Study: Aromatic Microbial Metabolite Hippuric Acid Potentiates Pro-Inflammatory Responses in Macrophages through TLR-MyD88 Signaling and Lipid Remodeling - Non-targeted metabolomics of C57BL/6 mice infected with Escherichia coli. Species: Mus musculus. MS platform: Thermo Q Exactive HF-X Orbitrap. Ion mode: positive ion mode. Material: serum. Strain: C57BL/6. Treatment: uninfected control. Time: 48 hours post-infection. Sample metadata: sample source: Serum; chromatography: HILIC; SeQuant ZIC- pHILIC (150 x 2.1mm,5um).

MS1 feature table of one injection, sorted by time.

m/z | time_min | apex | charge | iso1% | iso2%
148.0608 | 2.75 | 2.2e6 | - | - | -
127.0393 | 2.75 | 1.9e6 | - | - | -
358.2593 | 2.75 | 1.7e6 | - | - | -
360.2751 | 2.75 | 1.6e6 | - | - | -
276.1999 | 2.75 | 1.4e6 | - | - | -
178.0537 | 2.75 | 1.2e6 | - | - | -
257.1574 | 2.75 | 1.1e6 | - | - | -
174.0555 | 2.75 | 1.1e6 | - | - | -
246.1878 | 2.75 | 9.3e5 | - | - | -
146.0604 | 2.75 | 8.3e5 | - | - | -
412.3066 | 2.75 | 8.0e5 | - | - | -
298.0974 | 2.75 | 7.9e5 | - | - | -
223.1698 | 2.75 | 7.7e5 | - | - | -
80.0497 | 2.75 | 6.6e5 | - | - | -
161.1329 | 2.75 | 6.2e5 | - | - | -
388.3064 | 2.75 | 6.2e5 | - | - | -
585.2719 | 2.75 | 5.6e5 | - | - | -
133.1016 | 2.75 | 5.2e5 | - | - | -
215.1396 | 2.75 | 4.6e5 | - | - | -
385.2746 | 2.75 | 4.1e5 | - | - | -
285.2220 | 2.75 | 3.9e5 | - | - | -
481.3131 | 2.75 | 3.8e5 | - | - | -
127.0757 | 2.75 | 3.7e5 | - | - | -
496.2555 | 2.75 | 3.5e5 | - | - | -
136.0397 | 2.77 | 7.0e6 | - | - | -
188.0711 | 2.77 | 6.4e6 | - | - | -
147.0768 | 2.77 | 5.7e6 | - | - | -
201.1029 | 2.77 | 5.2e6 | - | - | -
209.1178 | 2.77 | 4.4e6 | - | - | -
159.0921 | 2.77 | 4.3e6 | - | - | -
462.1977 | 2.77 | 3.5e6 | - | - | -
130.0655 | 2.77 | 3.4e6 | - | - | -
172.0973 | 2.77 | 2.5e6 | - | - | -
251.1283 | 2.77 | 2.2e6 | - | - | -
202.1881 | 2.77 | 2.1e6 | - | - | -
205.0976 | 2.77 | 2.1e6 | - | - | -
168.0660 | 2.77 | 2.0e6 | - | - | -
130.0867 | 2.77 | 1.7e6 | - | - | -
152.0711 | 2.77 | 1.6e6 | - | - | -
243.1076 | 2.77 | 1.6e6 | - | - | -
202.1695 | 2.77 | 1.4e6 | - | - | -
286.2017 | 2.77 | 1.2e6 | - | - | -
130.0503 | 2.77 | 9.1e5 | - | - | -
179.1435 | 2.77 | 8.5e5 | - | - | -
85.0650 | 2.77 | 7.4e5 | - | - | -
146.1180 | 2.77 | 7.0e5 | - | - | -
137.1329 | 2.77 | 6.7e5 | - | - | -
102.0553 | 2.77 | 6.4e5 | - | - | -
357.2796 | 2.77 | 6.3e5 | - | - | -
186.1130 | 2.77 | 6.1e5 | - | - | -
235.1698 | 2.77 | 5.9e5 | - | - | -
135.1172 | 2.77 | 5.2e5 | - | - | -
81.0702 | 2.77 | 4.8e5 | - | - | -
150.0554 | 2.77 | 4.7e5 | - | - | -
388.2549 | 2.77 | 3.6e5 | - | - | -
79.0214 | 2.77 | 3.5e5 | - | - | -
156.1024 | 2.77 | 3.2e5 | - | - | -
144.0660 | 2.79 | 4.9e6 | - | - | -
231.1346 | 2.79 | 4.8e6 | - | - | -
243.0982 | 2.79 | 3.4e6 | - | - | -
190.0868 | 2.79 | 3.4e6 | - | - | -
248.0705 | 2.79 | 2.0e6 | - | - | -
204.1236 | 2.79 | 1.5e6 | - | - | -
237.1855 | 2.79 | 1.3e6 | - | - | -
106.0655 | 2.79 | 9.0e5 | - | - | -
167.0933 | 2.79 | 8.5e5 | - | - | -
81.0338 | 2.79 | 7.6e5 | - | - | -
207.1750 | 2.79 | 7.3e5 | - | - | -
154.0628 | 2.79 | 7.1e5 | - | - | -
174.0766 | 2.79 | 5.0e5 | - | - | -
116.0710 | 2.81 | 3.8e6 | - | - | -
154.0979 | 2.81 | 2.7e6 | - | - | -
231.0440 | 2.81 | 1.9e6 | - | - | -
151.0871 | 2.81 | 1.9e6 | - | - | -
177.0875 | 2.81 | 1.6e6 | - | - | -
125.0714 | 2.81 | 1.5e6 | - | - | -
99.0444 | 2.81 | 1.1e6 | - | - | -
332.2437 | 2.81 | 9.6e5 | - | - | -
232.1186 | 2.81 | 8.7e5 | - | - | -
117.0550 | 2.81 | 6.5e5 | - | - | -
274.2018 | 2.81 | 5.2e5 | - | - | -
269.1389 | 2.81 | 5.1e5 | - | - | -
365.2078 | 2.81 | 4.2e5 | - | - | -
199.1084 | 2.81 | 4.0e5 | - | - | -
99.0808 | 2.81 | 3.2e5 | - | - | -
104.0709 | 2.83 | 6.2e6 | - | - | -
135.1019 | 2.83 | 5.7e6 | - | - | -
248.1685 | 2.83 | 2.1e6 | - | - | -
530.2944 | 2.83 | 1.7e6 | - | - | -
271.0753 | 2.83 | 1.1e6 | - | - | -
548.2031 | 2.83 | 6.4e5 | - | - | -
231.1419 | 2.83 | 6.1e5 | - | - | -
167.0742 | 2.83 | 4.6e5 | - | - | -
122.0604 | 2.83 | 3.8e5 | - | - | -
263.1032 | 2.85 | 9.8e5 | - | - | -
134.0632 | 2.85 | 7.6e5 | - | - | -
226.1443 | 2.85 | 7.5e5 | - | - | -
120.0448 | 2.85 | 7.2e5 | - | - | -
153.0699 | 2.85 | 5.1e5 | - | - | -
249.1855 | 2.85 | 4.5e5 | - | - | -
